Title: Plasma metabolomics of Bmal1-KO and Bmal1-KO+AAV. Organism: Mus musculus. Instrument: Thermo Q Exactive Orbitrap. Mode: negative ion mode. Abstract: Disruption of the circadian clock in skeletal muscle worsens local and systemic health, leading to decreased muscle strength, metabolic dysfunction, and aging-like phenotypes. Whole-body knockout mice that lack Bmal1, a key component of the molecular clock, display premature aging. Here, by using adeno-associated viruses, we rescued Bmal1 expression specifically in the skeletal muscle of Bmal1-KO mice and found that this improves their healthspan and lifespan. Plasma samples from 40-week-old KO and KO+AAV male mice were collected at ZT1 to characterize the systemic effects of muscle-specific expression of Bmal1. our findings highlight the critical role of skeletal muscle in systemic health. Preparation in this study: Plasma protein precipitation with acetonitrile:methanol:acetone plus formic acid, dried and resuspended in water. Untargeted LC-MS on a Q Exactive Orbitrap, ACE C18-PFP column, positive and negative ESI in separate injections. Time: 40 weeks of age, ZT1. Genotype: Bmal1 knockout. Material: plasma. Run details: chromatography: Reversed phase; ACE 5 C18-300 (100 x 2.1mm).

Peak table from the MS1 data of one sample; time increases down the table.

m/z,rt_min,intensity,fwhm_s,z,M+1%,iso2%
154.062,1.16,1.7e5,4,-,-,-
454.117,1.16,1.1e5,3,-,-,-
98.024,1.16,8.9e4,3,-,-,-
96.922,1.16,2.3e5,8,-,-,-
82.029,1.16,2.1e5,2,-,-,-
240.001,1.16,1.3e5,2,-,-,-
259.059,1.16,7.7e4,2,-,-,-
149.045,1.17,5.7e5,3,1,4,-
150.023,1.17,4.7e5,2,-,-,-
188.093,1.17,4.3e5,3,-,-,-
408.979,1.17,2.7e5,8,-,-,-
373.002,1.17,1.9e5,9,-,-,-
118.931,1.17,8.9e4,9,-,-,-
178.054,1.17,8.7e4,2,-,-,-
175.035,1.17,8.2e4,3,-,-,-
118.051,1.17,4.6e5,3,-,-,-
74.024,1.17,3.6e5,2,-,-,-
160.061,1.17,3.5e5,4,1,6,-
452.118,1.17,2.9e5,3,-,-,-
113.024,1.17,2.3e5,11,-,-,-
231.062,1.17,1.3e5,2,-,-,-
230.031,1.17,1.1e5,3,-,-,-
100.004,1.17,1.1e5,9,-,-,-
129.056,1.17,9.7e4,12,-,-,-
249.061,1.17,9.5e4,3,-,-,-
158.082,1.17,8.7e4,2,-,-,-
130.051,1.17,8.5e4,3,-,-,-
104.035,1.17,1.1e5,2,-,-,-
290.559,1.17,1.0e5,2,-,-,-
104.954,1.18,5.4e5,10,-,-,-
174.030,1.18,3.5e5,4,-,-,-
291.600,1.18,1.7e5,3,-,-,-
82.971,1.18,1.3e5,6,-,-,-
143.035,1.18,1.3e5,9,-,-,-
155.046,1.18,1.2e5,4,-,-,-
296.133,1.18,1.1e5,2,-,-,-
176.056,1.18,1.1e5,4,-,-,-
174.040,1.18,1.1e5,5,-,-,-
255.133,1.18,9.5e4,3,-,-,-
247.093,1.18,3.3e5,4,-,-,-
176.027,1.18,1.4e5,3,-,-,-
200.032,1.18,1.3e5,3,-,-,-
269.054,1.18,8.8e4,4,-,-,-
366.984,1.18,8.3e4,5,-,-,-
96.009,1.18,2.0e5,2,-,-,-
128.072,1.18,1.9e5,2,-,-,-
356.006,1.18,1.2e5,2,-,-,-
99.008,1.18,9.2e4,12,-,-,-
146.946,1.18,8.5e4,6,-,-,-
194.997,1.19,4.9e5,2,1,4,-
114.019,1.19,3.9e5,3,-,-,-
163.025,1.19,3.8e5,4,1,4,-
154.919,1.19,2.2e5,7,-,-,-
130.062,1.19,1.9e5,10,-,-,-
351.054,1.19,1.6e5,3,-,-,-
129.019,1.19,1.5e5,7,-,-,-
167.979,1.19,1.4e5,2,-,-,-
316.043,1.19,1.4e5,4,-,-,-
148.061,1.19,1.3e5,3,-,-,-
190.036,1.19,1.2e5,5,-,-,-
72.992,1.19,1.2e5,10,-,-,-
174.060,1.19,1.0e5,3,-,-,-
238.932,1.19,1.0e5,8,-,-,-
225.061,1.19,2.7e5,11,1,5,-
252.046,1.19,2.4e5,5,-,-,-
180.033,1.19,1.2e5,2,-,-,-
278.125,1.19,1.1e5,2,-,-,-
111.009,1.19,8.4e4,3,-,-,-
251.972,1.19,7.8e4,6,-,-,-
542.153,1.19,4.1e5,3,1,29,-
564.134,1.19,2.3e5,3,1,25,-
236.995,1.19,2.2e5,3,-,-,-
131.035,1.19,1.4e5,6,-,-,-
217.012,1.19,1.4e5,2,-,-,-
228.963,1.19,1.2e5,3,-,-,-
246.030,1.19,1.0e5,6,-,-,-
206.981,1.19,8.2e4,3,-,-,-
222.008,1.20,5.0e5,2,1,5,-
286.040,1.20,4.4e5,3,-,-,-
197.022,1.20,3.2e5,3,1,12,38
157.026,1.20,2.5e5,2,-,-,-
173.009,1.20,2.3e5,3,-,-,-
98.007,1.20,2.2e5,3,-,-,-
296.068,1.20,2.2e5,3,1,18,-
520.171,1.20,1.7e5,3,1,30,-
177.040,1.20,1.7e5,7,1,13,-
345.997,1.20,1.6e5,4,-,-,-
127.014,1.20,1.4e5,3,-,-,-
340.107,1.20,1.1e5,4,-,-,-
262.002,1.20,8.5e4,5,-,-,-
169.007,1.20,6.3e5,3,-,-,-
200.965,1.20,4.3e5,11,-,-,-
207.051,1.20,4.0e5,6,-,-,-
110.970,1.20,3.0e5,11,-,-,-
204.984,1.20,2.3e5,3,-,-,-
317.064,1.20,1.4e5,2,-,-,-
318.076,1.20,1.3e5,3,-,-,-
156.915,1.20,9.4e4,6,-,-,-
457.168,1.20,9.0e4,2,-,-,-
281.088,1.20,8.9e4,3,-,-,-
117.056,1.20,8.7e4,7,-,-,-
220.939,1.20,2.9e5,8,-,-,-
288.036,1.20,1.9e5,3,-,-,-
214.065,1.20,1.7e5,3,-,-,-
226.966,1.21,3.4e5,3,-,-,-
182.976,1.21,1.2e5,3,-,-,-
218.066,1.21,1.5e5,3,-,-,-
293.049,1.21,5.9e5,2,1,9,-
163.061,1.21,4.1e5,4,-,-,-
170.944,1.21,2.3e5,4,-,-,-
168.981,1.21,2.3e5,2,-,-,-
170.997,1.21,1.5e5,2,-,-,-
248.960,1.22,3.7e5,2,-,-,-
180.973,1.22,2.2e5,7,-,-,-
164.927,1.22,1.4e5,5,-,-,-
134.894,1.22,1.2e5,7,-,-,-
277.054,1.22,9.9e4,2,-,-,-
226.978,1.22,7.1e5,2,1,3,-
88.040,1.22,1.1e5,3,-,-,-
275.037,1.22,1.0e5,2,-,-,-
181.017,1.22,1.7e5,2,-,-,-
233.027,1.22,1.7e5,2,-,-,-
174.077,1.22,1.5e5,2,-,-,-
305.098,1.23,5.4e5,7,1,15,-
128.960,1.23,1.2e5,6,-,-,-
187.022,1.23,4.8e5,3,-,-,-
369.005,1.23,3.5e5,11,1,18,-
161.056,1.23,1.0e5,2,-,-,-
154.898,1.23,7.8e4,5,-,-,-
236.059,1.23,4.0e5,3,-,-,-
178.990,1.23,2.8e5,3,-,-,-
215.103,1.24,5.4e5,3,1,11,-
353.010,1.24,2.5e5,20,1,20,-
145.062,1.24,7.0e5,7,1,6,-
168.963,1.24,1.3e5,2,-,-,-
147.030,1.25,2.6e5,4,1,5,-
327.081,1.25,9.1e4,4,-,-,-
153.023,1.25,2.8e5,3,-,-,-
174.956,1.25,2.3e5,4,-,-,-
169.061,1.26,2.1e5,3,1,9,-
164.947,1.26,9.5e4,4,-,-,-
178.978,1.26,9.1e4,2,-,-,-
212.968,1.26,1.2e5,2,-,-,-
242.075,1.26,1.2e5,2,-,-,-
164.836,1.26,8.4e4,3,-,-,-
160.842,1.27,3.1e5,4,-,-,-
162.839,1.27,2.5e5,5,-,-,-
105.920,1.27,2.2e5,3,-,-,-
254.981,1.27,2.0e5,3,-,-,-
224.999,1.27,1.5e5,1,-,-,-
197.807,1.27,1.2e5,2,-,-,-
218.982,1.27,1.1e5,1,-,-,-
239.044,1.27,9.8e4,2,-,-,-
112.023,1.27,9.5e4,2,-,-,-
103.920,1.27,9.3e4,2,-,-,-
232.046,1.27,1.4e5,3,-,-,-
204.941,1.27,1.1e5,1,-,-,-
231.048,1.27,1.1e5,1,-,-,-
171.077,1.27,8.8e4,2,-,-,-
214.971,1.27,8.1e4,2,-,-,-
260.993,1.27,1.4e5,2,-,-,-
164.954,1.27,9.1e4,2,-,-,-
252.018,1.27,8.9e4,3,-,-,-
258.996,1.28,4.1e5,3,-,-,-
162.957,1.28,2.6e5,5,-,-,-
286.102,1.28,1.8e5,3,-,-,-
210.064,1.28,1.6e5,3,-,-,-
326.983,1.28,1.2e5,2,-,-,-
178.920,1.28,1.1e5,2,-,-,-
290.087,1.28,9.6e4,2,-,-,-
195.811,1.28,8.7e4,3,-,-,-
173.009,1.28,3.8e5,5,-,-,-
173.994,1.28,2.8e5,4,-,-,-
117.019,1.28,1.7e5,3,-,-,-
175.991,1.28,1.0e5,2,-,-,-
270.091,1.28,8.6e4,1,-,-,-
209.033,1.28,7.9e4,2,-,-,-
219.009,1.28,9.5e4,4,-,-,-
236.077,1.28,9.3e4,1,-,-,-
267.023,1.29,1.9e5,3,-,-,-
269.087,1.29,6.8e5,5,-,-,-
125.001,1.29,5.1e5,4,-,-,-
258.096,1.29,3.2e5,4,-,-,-
158.045,1.29,1.6e5,5,-,-,-
204.040,1.29,1.3e5,1,-,-,-
213.017,1.29,1.0e5,3,-,-,-
74.024,1.29,7.2e5,4,-,-,-
221.012,1.29,2.9e5,5,-,-,-
381.039,1.29,1.9e5,5,-,-,-
71.013,1.29,1.9e5,2,-,-,-
337.012,1.29,1.1e5,4,-,-,-
184.022,1.29,1.0e5,1,-,-,-
323.006,1.29,9.2e4,2,-,-,-
208.973,1.30,3.6e5,7,-,-,-
243.967,1.30,8.5e4,1,-,-,-
269.025,1.30,5.8e5,6,-,-,-
316.098,1.30,1.3e5,2,-,-,-
340.061,1.30,8.6e4,2,-,-,-
313.051,1.31,6.1e5,5,-,-,-
96.969,1.31,1.7e5,48,-,-,-
